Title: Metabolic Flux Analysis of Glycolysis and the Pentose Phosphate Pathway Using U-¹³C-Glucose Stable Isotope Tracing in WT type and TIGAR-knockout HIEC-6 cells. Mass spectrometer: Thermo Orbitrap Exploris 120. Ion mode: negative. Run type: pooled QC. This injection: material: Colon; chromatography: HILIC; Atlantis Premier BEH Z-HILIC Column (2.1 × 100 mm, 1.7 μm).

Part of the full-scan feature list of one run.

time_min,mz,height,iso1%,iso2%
2.80,471.957,2.2e4,-,-
2.80,496.959,2.2e4,-,-
2.81,460.002,6.7e4,21,-
2.81,494.937,3.5e4,-,-
2.81,475.976,2.4e4,19,-
2.81,495.935,2.1e4,26,-
2.81,420.879,2.2e4,-,-
2.82,403.907,7.4e4,-,-
2.82,480.985,3.9e4,-,-
2.82,514.923,2.7e4,-,-
2.82,419.881,2.2e4,-,-
2.82,429.991,2.1e4,16,-
2.82,405.902,2.8e4,-,-
2.83,404.905,7.5e4,-,-
2.83,402.909,4.5e4,-,-
2.83,516.919,4.4e4,-,-
2.83,517.917,2.5e4,-,-
2.83,531.895,2.5e4,-,-
2.83,515.921,6.8e4,-,-
2.83,451.972,3.5e4,-,-
2.84,485.910,2.6e4,-,-
2.85,450.974,3.1e4,-,-
2.85,598.922,2.2e4,-,-
2.86,420.964,2.5e4,-,-
2.86,421.962,2.3e4,-,-
2.97,480.985,4.0e4,-,-
2.97,470.882,2.6e4,-,-
2.97,469.884,2.2e4,-,-
2.97,575.942,2.3e4,-,-
2.97,399.980,4.3e4,-,-
2.97,393.963,2.7e4,-,-
2.97,576.941,2.2e4,-,-
2.98,398.982,2.8e4,-,-
3.00,400.198,3.8e4,23,-
3.02,469.991,2.2e4,50,-
3.02,513.098,9.2e4,-,-
3.02,596.100,6.9e4,-,-
3.02,570.156,4.9e4,-,-
3.02,653.157,3.6e4,51,-
3.02,527.050,2.9e4,51,18
3.02,468.994,2.5e4,-,-
3.02,530.070,2.3e4,-,-
3.02,413.122,2.2e4,-,-
3.02,609.053,2.1e4,50,-
3.03,432.092,9.4e4,25,-
3.03,514.096,8.4e4,48,11
3.03,595.101,6.8e4,-,-
3.03,489.151,5.7e4,32,-
3.03,571.154,5.3e4,53,11
3.03,406.149,5.1e4,-,-
3.03,723.169,4.9e4,58,18
3.03,805.172,4.7e4,58,22
3.03,722.171,4.6e4,-,-
3.03,804.174,4.6e4,-,-
3.03,431.095,4.4e4,-,-
3.03,641.165,4.2e4,41,-
3.03,504.264,4.0e4,27,-
3.03,747.116,3.7e4,-,-
3.03,666.111,3.7e4,47,-
3.03,584.107,3.5e4,34,-
3.03,748.114,3.5e4,63,-
3.03,529.072,3.4e4,-,-
3.03,665.113,3.2e4,-,-
3.03,886.177,3.1e4,-,-
3.03,887.176,3.1e4,67,-
3.03,488.152,3.0e4,-,-
3.03,571.057,2.8e4,-,-
3.03,640.168,2.7e4,-,-
3.03,781.128,2.5e4,63,38
3.03,669.132,2.5e4,50,-
3.03,903.150,2.5e4,64,34
3.03,902.151,2.3e4,-,-
3.03,821.147,2.2e4,58,-
3.03,735.160,2.1e4,55,-
3.04,611.076,4.4e4,-,-
3.04,612.074,4.2e4,57,19
3.04,652.159,2.8e4,-,-
3.04,829.119,2.6e4,-,-
3.04,830.118,2.5e4,60,21
3.04,572.055,2.4e4,-,-
3.04,573.054,2.2e4,38,29
3.05,597.098,3.5e4,-,-
3.05,678.103,2.9e4,59,-
3.05,526.052,2.7e4,-,-
3.05,677.104,2.5e4,-,-
3.05,694.078,2.4e4,53,-
3.06,457.038,2.7e4,-,-
3.06,690.059,2.3e4,-,-
3.08,539.041,4.3e4,-,-
3.08,538.043,3.5e4,-,-
3.08,456.040,2.7e4,-,-
3.13,504.264,2.5e4,-,-
3.14,480.985,3.5e4,-,-
3.14,470.882,2.3e4,43,-
3.14,576.941,2.2e4,49,-
3.14,399.980,3.9e4,-,-
3.14,398.982,2.7e4,-,-
3.16,536.027,2.4e4,-,-
3.18,454.024,2.2e4,-,-
3.20,690.044,2.1e4,44,-
3.21,592.068,7.1e4,36,8
3.21,741.068,3.6e4,-,-
3.21,674.071,2.8e4,48,-
3.21,879.113,2.5e4,64,-
3.21,824.070,2.4e4,49,-
3.21,687.024,2.1e4,35,-
3.21,428.061,7.2e4,19,-
3.21,401.100,6.2e4,15,-
3.21,523.083,4.9e4,39,-
3.21,591.069,4.4e4,-,-
3.21,509.066,4.4e4,-,-
3.21,608.041,3.7e4,48,15
3.21,607.043,3.1e4,-,-
3.21,797.109,2.7e4,58,-
3.21,715.105,2.6e4,50,-
3.21,660.063,2.6e4,37,-
3.21,796.110,2.6e4,-,-
3.21,522.085,2.6e4,-,-
3.21,647.110,2.4e4,48,-
3.21,565.107,2.4e4,46,-
3.21,568.023,2.3e4,58,34
3.21,455.022,2.2e4,-,-
3.21,479.093,2.1e4,42,-
3.21,510.064,7.2e4,34,7
3.21,742.067,3.1e4,58,-
3.21,878.113,2.2e4,-,-
3.23,412.933,3.4e4,-,-
3.23,393.963,2.6e4,-,-
3.24,468.040,2.1e4,-,-
3.24,434.050,4.2e4,25,-
3.26,412.068,4.5e4,18,-
3.26,576.139,5.0e4,29,-
3.26,555.104,2.7e4,-,-
3.26,443.996,2.4e4,-,-
3.26,637.971,2.3e4,-,-
3.26,408.019,2.3e4,-,-
3.27,427.086,9.6e4,20,-
3.27,538.017,7.2e4,-,-
3.27,504.263,6.7e4,24,-
3.27,588.095,6.5e4,-,-
3.27,533.121,5.3e4,21,-
3.27,539.015,5.3e4,30,-
3.27,792.150,5.1e4,41,-
3.27,881.085,4.7e4,-,-
3.27,616.002,4.4e4,-,-
3.27,509.954,4.2e4,-,-
3.27,665.079,4.0e4,-,-
3.27,760.036,4.0e4,-,-
3.27,759.039,3.7e4,-,-
3.27,474.964,3.4e4,45,-
3.27,545.104,3.1e4,-,-
3.27,791.151,3.0e4,-,-
3.27,471.969,2.9e4,-,-
3.27,896.073,2.8e4,-,-
3.27,409.105,2.6e4,-,-
3.27,515.035,2.4e4,-,-
3.27,630.142,2.4e4,-,-
3.27,776.010,2.2e4,-,-
3.27,690.162,2.2e4,-,-
3.28,586.179,1.7e5,26,-
3.28,657.091,1.7e5,-,-
3.28,655.051,1.6e5,-,-
3.28,642.096,1.5e5,-,-
3.28,608.160,1.5e5,27,-
3.28,824.170,1.5e5,60,19
3.28,1017.199,1.4e5,-,-
3.28,624.136,1.3e5,25,-
3.28,481.054,1.3e5,25,-
3.28,1005.244,1.2e5,74,34
3.28,837.123,1.2e5,66,-
3.28,658.094,1.1e5,38,-
3.28,823.171,1.1e5,-,-
3.28,533.999,1.1e5,-,-
3.28,657.049,1.0e5,-,-
3.28,789.233,1.0e5,40,-
3.28,491.990,1.0e5,22,35
3.28,818.161,9.7e4,65,30
3.28,873.100,9.1e4,79,-
3.28,861.150,9.1e4,-,-
3.28,535.996,8.2e4,48,14
3.28,859.102,8.1e4,74,-
3.28,860.153,7.4e4,-,-
3.28,472.967,7.3e4,-,-
3.28,602.148,7.2e4,29,-
3.28,827.190,6.9e4,33,-
3.28,805.202,6.6e4,42,-
3.28,441.081,6.3e4,26,27
3.28,516.035,5.9e4,30,-
3.28,481.089,5.8e4,28,-
3.28,872.102,5.7e4,-,-
3.28,684.109,5.6e4,48,-
3.28,1043.198,5.5e4,58,-
3.28,677.034,5.4e4,-,-
3.28,480.056,4.8e4,-,-
3.28,821.171,4.7e4,-,-
3.28,739.053,4.7e4,64,-
3.28,679.072,4.7e4,53,-
3.28,862.127,4.7e4,55,-
3.28,877.120,4.5e4,69,-
3.28,882.083,4.4e4,32,-
